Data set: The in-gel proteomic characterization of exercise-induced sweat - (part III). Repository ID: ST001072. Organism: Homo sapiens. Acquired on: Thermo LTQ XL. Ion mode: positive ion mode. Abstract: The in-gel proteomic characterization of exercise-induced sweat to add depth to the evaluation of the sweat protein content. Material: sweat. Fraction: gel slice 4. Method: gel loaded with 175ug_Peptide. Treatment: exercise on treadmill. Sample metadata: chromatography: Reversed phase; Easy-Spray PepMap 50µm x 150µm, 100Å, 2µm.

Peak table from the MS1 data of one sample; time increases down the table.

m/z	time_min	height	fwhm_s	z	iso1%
573.338	18.16	4.7e3	85	-	-
1739.229	18.16	4.6e3	39	-	-
677.265	18.16	2.6e3	17	-	-
682.896	18.16	2.5e3	15	-	-
551.356	18.23	4.9e3	127	-	-
673.287	18.29	3.2e3	15	-	-
1257.520	18.31	3.8e3	11	-	-
376.887	18.34	3.7e3	31	-	-
513.201	18.37	4.3e3	122	-	-
1630.193	18.40	5.1e3	14	-	-
561.271	18.40	3.6e3	11	-	-
705.216	18.43	3.9e3	66	-	-
360.915	18.46	5.3e3	221	-	-
819.211	18.46	3.9e3	177	-	-
428.919	18.54	3.1e3	76	-	-
628.212	18.57	3.1e3	34	-	-
695.270	18.63	4.2e3	164	-	-
1475.632	18.78	6.2e3	124	-	-
569.825	18.78	4.4e3	92	-	-
445.242	18.78	3.5e3	76	-	-
1629.687	18.78	3.4e3	38	-	-
715.278	18.93	3.7e3	87	-	-
376.887	18.93	3.3e3	96	-	-
711.234	18.93	2.9e3	37	-	-
478.264	19.06	7.0e3	150	-	-
690.256	19.06	4.1e3	94	-	-
640.196	19.11	5.9e3	188	-	-
825.228	19.11	4.3e3	139	-	-
357.068	19.11	2.9e3	152	-	-
1557.161	19.19	5.7e3	88	2	104
1373.593	19.19	4.1e3	52	2	154
440.870	19.19	4.0e3	58	-	-
1293.067	19.32	5.5e3	110	-	-
1229.521	19.32	4.5e3	56	-	-
421.224	19.32	4.0e3	181	-	-
767.274	19.32	3.1e3	124	-	-
582.211	19.32	2.4e3	173	-	-
511.171	19.45	6.0e3	110	-	-
524.252	19.45	5.3e3	131	1	53
1124.975	19.45	3.8e3	41	-	-
